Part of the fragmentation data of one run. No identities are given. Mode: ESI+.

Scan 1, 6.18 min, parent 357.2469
STRONG, 15-100%: m/z 130.062 147.089 183.166 260.182
WEAK, 0-15%: m/z 105.048 142.102 155.093 175.136 183.127 184.116 184.169 185.102 192.119 211.161 242.179 270.174 276.086 357.244

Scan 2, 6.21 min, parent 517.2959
STRONG, 15-100%: m/z 136.075 181.111 268.123 352.220 355.228 433.248 445.249 446.258 463.264
WEAK, 0-15%: m/z 176.088 225.138 245.100 255.153 356.238 411.240 434.246 464.262 499.290

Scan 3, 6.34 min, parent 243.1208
STRONG, 15-100%: m/z 132.079 197.111 198.112 225.106
WEAK, 0-15%: m/z 115.069 116.084 121.115 123.066 141.074 142.078 151.091 160.055 166.061 181.114 184.949 198.071 212.129 226.118

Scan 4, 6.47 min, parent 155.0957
STRONG, 15-100%: m/z 127.098 155.096
WEAK, 0-15%: m/z 98.064 99.090 99.104 99.123 109.083 110.070 114.050 128.099 137.086 138.066 144.008

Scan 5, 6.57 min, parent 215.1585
STRONG, 15-100%: m/z 127.098 155.096 156.100
WEAK, 0-15%: m/z 98.996 106.085 107.060 116.080 135.060 152.093 179.131 210.205 213.125

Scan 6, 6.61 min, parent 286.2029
STRONG, 15-100%: m/z 155.093 183.166 189.140
WEAK, 0-15%: m/z 99.103 126.105 156.096 159.083 165.020 171.131 184.164 185.172 185.928 207.132 208.980 211.160 229.068 239.013 247.084

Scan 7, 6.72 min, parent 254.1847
STRONG, 15-100%: m/z 167.133 195.131 196.132
WEAK, 0-15%: m/z 125.084 126.080 155.093 168.138 196.086

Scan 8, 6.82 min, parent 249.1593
STRONG, 15-100%: m/z 174.119 219.144 249.158
WEAK, 0-15%: m/z 104.105 108.060 115.099 121.918 135.076 145.082 167.106 171.098 175.114 180.128 186.119 189.131 191.145 202.096 220.148

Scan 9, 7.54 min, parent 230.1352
STRONG, 15-100%: m/z 184.124 212.121 230.134
WEAK, 0-15%: m/z 97.117 99.050 109.084 110.107 112.097 113.082 121.085 123.097 138.112 139.101 159.087 184.980 185.128 204.980 212.971

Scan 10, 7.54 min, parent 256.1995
STRONG, 15-100%: m/z 152.121 169.151 195.132 197.145 256.201
WEAK, 0-15%: m/z 98.068 99.075 99.101 113.045 125.084 127.098 142.090 153.123 167.131 168.137 196.133 198.151 254.185

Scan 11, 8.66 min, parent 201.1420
STRONG, 15-100%: m/z 99.065 127.100 128.118 141.116 155.095
WEAK, 0-15%: m/z 97.051 97.072 109.086 110.075 114.054 117.064 125.118 126.100 127.062 138.103 144.064 153.117 156.113

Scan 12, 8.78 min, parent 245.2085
STRONG, 15-100%: m/z 95.072 151.139 152.139 197.147 198.150 243.158
WEAK, 0-15%: m/z 109.090 120.089 125.082 134.107 141.078 144.096 159.095 169.117 181.076 181.112 183.134 225.144

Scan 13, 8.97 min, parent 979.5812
STRONG, 15-100%: m/z 979.580
WEAK, 0-15%: m/z 116.081 136.077 183.167 226.139 229.170 314.201 315.207 348.105 349.103 434.247 435.246 546.341 644.398 645.397 878.510 962.566 976.597

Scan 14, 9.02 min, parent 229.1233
STRONG, 15-100%: m/z 125.081 181.114 214.075
WEAK, 0-15%: m/z 153.117 153.152 158.112 172.186 182.105 212.105 215.075 227.161

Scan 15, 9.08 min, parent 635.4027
STRONG, 15-100%: m/z 217.138 314.200
WEAK, 0-15%: m/z 183.165 218.141 296.188 315.205 391.278 419.266

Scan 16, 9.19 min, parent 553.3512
STRONG, 15-100%: m/z 213.108 230.135
WEAK, 0-15%: m/z 133.072 181.117 183.170 231.140

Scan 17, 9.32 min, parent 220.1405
STRONG, 15-100%: m/z 152.070 164.072
WEAK, 0-15%: m/z 110.045 119.045 125.060 136.074 153.076 165.073 202.106

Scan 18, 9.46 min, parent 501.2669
STRONG, 15-100%: m/z 102.064 130.062 148.074 197.145 225.143 241.103 243.114 259.118
WEAK, 0-15%: m/z 169.147 195.095 199.121 211.126 213.104 215.157 223.092 242.108 245.139 260.117

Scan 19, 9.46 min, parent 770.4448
STRONG, 15-100%: m/z 199.126 217.153 227.122 245.138 344.213 489.282 588.363
WEAK, 0-15%: m/z 189.106 218.159 229.137 244.146 247.159 280.154 326.199 345.216 400.243 427.241 526.315

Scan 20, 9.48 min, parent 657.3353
STRONG, 15-100%: m/z 157.115 185.112 235.117 332.178
WEAK, 0-15%: m/z 130.063 199.084 211.163 213.109 217.157 241.146 263.163 265.146 268.159 284.148 284.185 314.167 333.182 431.252

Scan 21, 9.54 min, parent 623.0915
STRONG, 15-100%: m/z 456.031 476.037 478.033 540.057 558.067 623.090
WEAK, 0-15%: m/z 289.970 290.953 331.985 333.985 351.992 353.992 394.008 414.013 416.012 458.022 541.060

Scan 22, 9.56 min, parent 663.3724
STRONG, 15-100%: m/z 663.374
WEAK, 0-15%: m/z 120.093 133.099 136.089 166.104 209.116 308.182 364.216 410.186 411.196 455.263 493.253 550.278 560.335 561.334 606.351 607.338 661.402

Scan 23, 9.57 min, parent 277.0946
STRONG, 15-100%: m/z 275.303
WEAK, 0-15%: m/z 107.103 120.088 164.063 165.064 186.051 231.144 257.292 258.290 274.300

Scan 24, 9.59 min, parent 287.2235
STRONG, 15-100%: m/z 128.120 174.131 242.273
WEAK, 0-15%: m/z 102.109 107.097 110.107 120.116 121.045 121.115 126.104 128.155 167.130 170.076 172.112 179.101 231.109 241.253 270.125

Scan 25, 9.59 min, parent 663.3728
STRONG, 15-100%: m/z 663.377
WEAK, 0-15%: m/z 120.089 136.078 170.114 171.093 213.139 229.178 244.156 245.129 247.139 341.209 392.261 396.200 397.192 493.248 560.344 606.336 622.086

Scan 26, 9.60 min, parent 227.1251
STRONG, 15-100%: m/z 184.114 210.094
WEAK, 0-15%: m/z 111.059 120.050 122.068 126.136 138.111 156.077 160.054 166.096 167.138 171.080 172.014 208.095 209.119 211.076 211.107 212.055

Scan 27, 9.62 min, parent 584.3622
STRONG, 15-100%: m/z 120.091 183.164 229.174
WEAK, 0-15%: m/z 136.087 181.113 184.165 211.162 217.151 230.177 245.147 261.122 325.224 327.167 330.244 376.259 377.255 427.303 558.077

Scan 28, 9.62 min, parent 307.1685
STRONG, 15-100%: m/z 120.090 148.065 166.076 194.077 261.156
WEAK, 0-15%: m/z 104.059 112.087 136.088 140.086 146.079 167.073 172.124 175.078 176.121 193.087 195.083 243.137 260.127

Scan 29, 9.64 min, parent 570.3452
STRONG, 15-100%: m/z 136.073 263.163 360.225 361.228
WEAK, 0-15%: m/z 98.070 167.134 183.128 195.129 211.126 225.143 227.085 230.135 264.166 308.189 310.208 314.212

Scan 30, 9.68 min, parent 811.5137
STRONG, 15-100%: m/z 169.149 244.152 440.289
WEAK, 0-15%: m/z 147.092 183.125 183.173 203.121 245.151 361.230 441.290 449.220 469.279 507.292 540.385 568.368 809.421

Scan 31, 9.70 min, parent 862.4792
STRONG, 15-100%: m/z 169.148 263.164 264.166 326.201 372.190 443.270 471.269 600.323
WEAK, 0-15%: m/z 166.101 197.147 209.114 298.206 327.205 373.194 392.219 444.269 472.269 588.356

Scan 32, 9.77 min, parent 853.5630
STRONG, 15-100%: m/z 183.167 211.163 266.139 324.256 385.223 413.220 414.225 441.349 510.283 595.378 596.383 623.380 624.387 736.480
WEAK, 0-15%: m/z 217.153 231.191 386.233 442.359

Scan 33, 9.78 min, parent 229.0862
STRONG, 15-100%: m/z 108.055 158.042 212.059 213.064
WEAK, 0-15%: m/z 96.058 98.103 114.061 117.091 120.077 121.114 125.077 129.067 143.104 154.178 170.043 186.074 203.161 229.087

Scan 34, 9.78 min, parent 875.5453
STRONG, 15-100%: m/z 875.544
WEAK, 0-15%: m/z 104.069 183.125 211.169 244.153 265.193 299.231 429.208 455.298 463.315 480.230 511.236 533.292 586.298 588.393 776.450 777.445 860.499

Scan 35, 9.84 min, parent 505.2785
STRONG, 15-100%: m/z 120.090 141.117 166.103 211.126 444.396
WEAK, 0-15%: m/z 102.066 136.094 146.074 148.072 169.112 173.084 197.147 198.128 212.127 231.087 246.092 402.752 445.401

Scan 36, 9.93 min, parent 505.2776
STRONG, 15-100%: m/z 102.066 120.091 141.117 169.113 211.126 212.128
WEAK, 0-15%: m/z 124.949 136.088 166.101 225.144 231.131 277.161 294.134 303.167 330.154 349.252 444.388 445.394

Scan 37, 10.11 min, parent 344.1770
STRONG, 15-100%: m/z 141.116 211.129 240.255 241.256
WEAK, 0-15%: m/z 95.095 96.085 107.101 113.120 142.122 169.111 183.194 192.047 342.268

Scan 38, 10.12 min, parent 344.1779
STRONG, 15-100%: m/z 141.115 142.117 169.113 211.126 240.255 241.254
WEAK, 0-15%: m/z 95.079 111.101 113.120 119.012 169.092 183.163 183.195 186.094 199.070 251.153 298.168 309.239

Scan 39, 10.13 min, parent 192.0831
STRONG, 15-100%: m/z 132.057 146.074 147.074
WEAK, 0-15%: m/z 105.068 107.057 120.056 121.083 128.062 129.062 133.056 135.056 144.067 148.094 169.054 169.152 174.071 174.099 177.031

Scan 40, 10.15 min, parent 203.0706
STRONG, 15-100%: m/z 185.057 186.066 187.071 203.073
WEAK, 0-15%: m/z 112.121 125.013 126.028 153.085 154.090 184.056 188.069

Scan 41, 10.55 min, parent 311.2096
STRONG, 15-100%: m/z 209.137 210.140
WEAK, 0-15%: m/z 95.069 104.991 109.108 113.069 142.140 153.067 154.107 174.071 181.133 191.128 211.142 234.216 235.209 237.129 264.095 267.163

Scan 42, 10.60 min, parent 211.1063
STRONG, 15-100%: m/z 169.091 193.094 211.105
WEAK, 0-15%: m/z 109.111 111.067 114.101 115.062 119.111 123.133 126.090 133.118 139.091 149.144 167.079 167.158 170.090 192.086 194.100

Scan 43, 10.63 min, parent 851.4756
STRONG, 15-100%: m/z 437.234 438.236
WEAK, 0-15%: m/z 439.235 549.537 550.543

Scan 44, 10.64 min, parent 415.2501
STRONG, 15-100%: m/z 107.096 119.096
WEAK, 0-15%: m/z 120.092 135.093 209.055 217.116 257.173 381.323

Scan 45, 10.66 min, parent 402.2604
STRONG, 15-100%: m/z 118.094 144.114 158.097 167.132 197.142 211.164 243.162 257.176
WEAK, 0-15%: m/z 111.064 138.092 153.113 168.136 189.054 195.118 201.133 212.166 244.164 277.107

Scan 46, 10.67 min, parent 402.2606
STRONG, 15-100%: m/z 127.135 144.116 155.132 169.148 197.150 199.125 211.163 213.144 243.159 257.172
WEAK, 0-15%: m/z 96.055 158.131 167.137 183.162 201.137 241.146 258.176 285.218

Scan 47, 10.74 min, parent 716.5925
STRONG, 15-100%: m/z 227.086 239.265 280.287 313.310 575.559 576.554 577.569 578.578
WEAK, 0-15%: m/z 137.143 142.958 309.132 315.167 326.144 326.205 371.154 449.757 486.239 563.551

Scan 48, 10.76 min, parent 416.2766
STRONG, 15-100%: m/z 119.098 183.164 211.163 213.143 257.172 271.189
WEAK, 0-15%: m/z 144.114 158.132 167.132 181.144 182.133 188.089 201.141 209.054 225.176 241.166 253.178 272.199

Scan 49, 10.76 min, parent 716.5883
STRONG, 15-100%: m/z 265.273 280.290 575.555 576.565 577.569
WEAK, 0-15%: m/z 153.141 169.143 211.141 311.290 314.295 315.161 335.262 339.314 367.179 564.572 578.580 697.299 713.309

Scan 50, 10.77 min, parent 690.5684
STRONG, 15-100%: m/z 549.537 550.544
WEAK, 0-15%: m/z 146.044 164.184 197.110 221.267 230.075 237.240 244.159 280.292 311.234 337.267 379.175 396.253 437.231 547.521 548.545 551.571

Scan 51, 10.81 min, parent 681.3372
STRONG, 15-100%: m/z 591.328 681.338
WEAK, 0-15%: m/z 135.096 173.147 234.092 254.172 270.266 287.182 316.119 318.143 333.228 349.254 351.243 635.333 677.520 678.508 679.402 679.514

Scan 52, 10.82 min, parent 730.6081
STRONG, 15-100%: m/z 589.574 590.578 591.588
WEAK, 0-15%: m/z 105.079 121.112 189.103 207.132 233.249 253.108 272.195 281.128 293.154 315.166 316.164 437.235 447.743 451.971 592.586

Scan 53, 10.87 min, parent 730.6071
STRONG, 15-100%: m/z 589.573 590.579
WEAK, 0-15%: m/z 109.112 165.073 175.149 229.111 233.198 233.246 235.131 244.145 265.282 271.187 294.305 336.221 339.324 380.167 412.165 591.594

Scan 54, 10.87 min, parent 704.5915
STRONG, 15-100%: m/z 107.094 313.303 563.554 564.550 565.572
WEAK, 0-15%: m/z 95.093 103.130 121.114 135.128 173.146 239.261 251.262 283.179 295.313 311.145 319.260 326.311 697.857

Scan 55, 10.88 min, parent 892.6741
STRONG, 15-100%: m/z 589.581 590.577
WEAK, 0-15%: m/z 130.120 162.116 188.109 220.057 223.173 265.271 272.107 304.101 339.316 379.181 417.247 427.275 590.512 591.582 592.717 808.614

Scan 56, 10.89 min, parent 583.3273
STRONG, 15-100%: m/z 583.326
WEAK, 0-15%: m/z 102.064 120.089 133.117 136.086 157.103 189.080 204.085 211.124 234.120 256.067 287.175 295.187 321.130 359.174 483.226 493.259 580.536

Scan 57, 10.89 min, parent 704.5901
STRONG, 15-100%: m/z 563.556 564.565
WEAK, 0-15%: m/z 120.092 176.989 182.064 183.087 213.148 217.154 226.109 233.245 270.269 341.220 359.131 375.323 387.186 419.118 561.552 674.799

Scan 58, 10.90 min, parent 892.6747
STRONG, 15-100%: m/z 589.574 590.579 591.573
WEAK, 0-15%: m/z 114.025 188.108 220.058 256.197 286.081 304.106 339.315 493.315 499.280 593.575 598.368 769.331 803.417 808.623 892.661

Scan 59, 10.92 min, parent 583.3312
STRONG, 15-100%: m/z 583.330
WEAK, 0-15%: m/z 120.092 151.097 152.075 193.120 198.082 205.065 209.133 253.109 262.151 279.191 349.232 394.017 421.194 425.061 538.343 540.334 566.321

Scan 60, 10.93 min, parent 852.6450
STRONG, 15-100%: m/z 549.538 550.538
WEAK, 0-15%: m/z 121.073 188.110 220.061 239.260 251.070 268.086 286.098 345.141 494.213 551.549 552.566 597.288 752.595 768.589 769.596 816.625

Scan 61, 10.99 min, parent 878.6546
STRONG, 15-100%: m/z 220.060 575.560 576.568 577.587
WEAK, 0-15%: m/z 174.081 188.108 209.140 221.055 266.263 268.077 304.104 326.094 379.255 578.587 579.583 795.621 860.642 875.637

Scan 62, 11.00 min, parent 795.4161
STRONG, 15-100%: m/z 795.411
WEAK, 0-15%: m/z 258.157 318.190 332.188 351.035 351.213 367.046 401.338 427.253 439.274 476.265 657.386 659.402 693.425 705.411 735.561 749.395 793.459

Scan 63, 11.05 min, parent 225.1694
STRONG, 15-100%: m/z 109.074 165.142 166.144
WEAK, 0-15%: m/z 95.056 96.105 105.079 111.063 112.094 123.091 125.070 133.078 153.109 179.161 180.061 180.163 206.138 207.154

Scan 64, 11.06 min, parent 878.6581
STRONG, 15-100%: m/z 575.556 576.558 577.568
WEAK, 0-15%: m/z 137.147 188.110 220.060 304.116 324.133 367.189 424.375 452.128 453.215 477.250 559.598 578.565 589.589 701.280 794.596

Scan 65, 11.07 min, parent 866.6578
STRONG, 15-100%: m/z 563.561 564.560
WEAK, 0-15%: m/z 188.102 206.119 239.261 268.204 286.111 329.079 433.251 466.317 496.179 503.339 553.232 563.486 564.516 565.558 565.596 782.605

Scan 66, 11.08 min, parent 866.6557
STRONG, 15-100%: m/z 220.056 563.557 564.567
WEAK, 0-15%: m/z 152.083 154.040 188.108 219.171 227.113 304.106 563.392 565.560 567.563 693.267 768.604 782.606 783.623 818.359 864.389

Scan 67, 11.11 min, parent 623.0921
STRONG, 15-100%: m/z 394.008 456.029 476.040 478.036 540.058 558.070 623.094
WEAK, 0-15%: m/z 126.002 289.974 290.956 329.992 331.984 351.992 414.015 416.009 416.994 458.029 541.061

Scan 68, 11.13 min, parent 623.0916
STRONG, 15-100%: m/z 394.005 456.025 478.032 540.056 558.064 623.090
WEAK, 0-15%: m/z 289.967 329.988 331.988 351.987 353.983 396.005 414.014 416.012 458.025 476.035 479.028 541.059

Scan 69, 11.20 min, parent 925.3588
STRONG, 15-100%: m/z 223.082 299.087 355.102 356.104 357.095 359.061 360.061 371.136 429.126 430.125 445.167
WEAK, 0-15%: m/z 167.067 224.089 285.034 342.047 361.063 372.134 373.122

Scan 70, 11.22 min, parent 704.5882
STRONG, 15-100%: m/z 563.558 564.558
WEAK, 0-15%: m/z 95.093 251.260 313.301 355.102 561.528 561.561 565.577

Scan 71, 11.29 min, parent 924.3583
STRONG, 15-100%: m/z 223.084 225.064 299.089 355.104 356.105 357.102 359.062 371.135 372.135 373.126 429.130 430.132 445.162
WEAK, 0-15%: m/z 167.072 297.110 341.050 360.069 446.164

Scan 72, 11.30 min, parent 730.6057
STRONG, 15-100%: m/z 589.572 590.579
WEAK, 0-15%: m/z 121.115 125.108 135.128 151.158 184.091 247.262 265.278 294.315 308.316 325.301 339.316 591.588 593.556

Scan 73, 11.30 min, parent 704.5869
STRONG, 15-100%: m/z 563.557 564.558
WEAK, 0-15%: m/z 109.120 121.112 123.127 233.247 239.260 294.301 299.098 313.302 319.255 325.309 355.097 561.547 562.543 565.569 566.573 567.544

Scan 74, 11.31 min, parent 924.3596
STRONG, 15-100%: m/z 223.083 299.089 355.103 356.106 359.064 360.059 371.137 372.134 373.128 429.128
WEAK, 0-15%: m/z 239.114 285.034 300.097 357.100 430.136 431.128 445.162 446.166

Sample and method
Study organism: Colostethus panamansis
Mass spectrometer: maXis
Setting: dorsal skin
Extract: ethyl acetate
Medium: R2A broth
Data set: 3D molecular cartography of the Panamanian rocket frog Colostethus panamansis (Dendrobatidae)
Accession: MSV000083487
